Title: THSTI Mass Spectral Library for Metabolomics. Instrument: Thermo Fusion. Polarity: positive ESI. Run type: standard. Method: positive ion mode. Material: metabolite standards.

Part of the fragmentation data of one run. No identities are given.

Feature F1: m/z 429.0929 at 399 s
major	180.006 429.091
minor	68.013 113.116 141.012 143.180 144.927 178.998 180.025 212.799 244.190 294.037

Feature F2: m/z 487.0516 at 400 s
major	429.091
minor	80.896 100.984 105.015 110.913 112.895 144.927 180.006 180.025 240.930

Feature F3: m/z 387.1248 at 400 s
major	90.017 136.022 136.061
minor	52.006 88.021 112.895 128.953 134.027 135.030 137.059 137.065 144.927 148.810 148.819 148.829 148.837 157.873 160.901 177.151 182.077 228.172 252.069 265.797 294.039 313.872

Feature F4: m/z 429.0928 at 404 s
major	429.091
minor	112.896 118.053 144.927 160.901 180.006 180.025 286.045 294.037 317.878 365.233 385.714 419.973

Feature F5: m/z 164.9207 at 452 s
major	101.008 119.019 142.035
minor	82.998 137.029 160.045

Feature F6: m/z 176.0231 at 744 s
major	118.086
minor	98.975 102.985 103.048 112.037

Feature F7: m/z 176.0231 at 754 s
major	118.086
minor	77.965 90.040 98.975 133.959 147.063

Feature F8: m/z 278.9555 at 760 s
major	149.023
minor	64.893 165.851 184.083 196.917

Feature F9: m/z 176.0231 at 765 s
major	118.086
minor	93.978 98.975 99.855

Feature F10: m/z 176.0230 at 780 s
major	118.086
minor	76.048 98.975 116.985

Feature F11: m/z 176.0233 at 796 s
major	118.086
minor	98.975 116.986 139.977 146.809

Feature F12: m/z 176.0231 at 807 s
major	118.086
minor	98.975 116.985 124.856 147.049 153.201 153.828

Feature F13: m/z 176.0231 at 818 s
major	118.086
minor	54.045 61.044 64.931 91.873 98.975 116.986 117.871 127.059 140.938 162.932 165.185 172.976

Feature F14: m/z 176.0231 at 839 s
major	98.975 118.086
minor	54.607 65.827 66.546 71.400 77.836 81.187 94.278 96.340 98.168 116.986 143.315 149.305 168.411 173.478

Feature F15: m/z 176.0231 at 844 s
major	118.086
minor	98.975 116.985 156.071

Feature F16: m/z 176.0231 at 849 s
major	98.975 118.086
minor	62.032 116.985 134.896

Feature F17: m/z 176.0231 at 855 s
major	98.975 116.985 118.086
minor	68.084 90.953

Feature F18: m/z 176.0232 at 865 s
major	98.975 116.986 118.086
minor	80.948 87.005 134.996 138.177 166.980

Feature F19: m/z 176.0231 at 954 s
major	98.975 116.985 118.086
minor	50.939 50.940 73.902 96.918 134.996

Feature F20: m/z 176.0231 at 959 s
major	98.975 116.986 118.086
minor	67.062 134.996
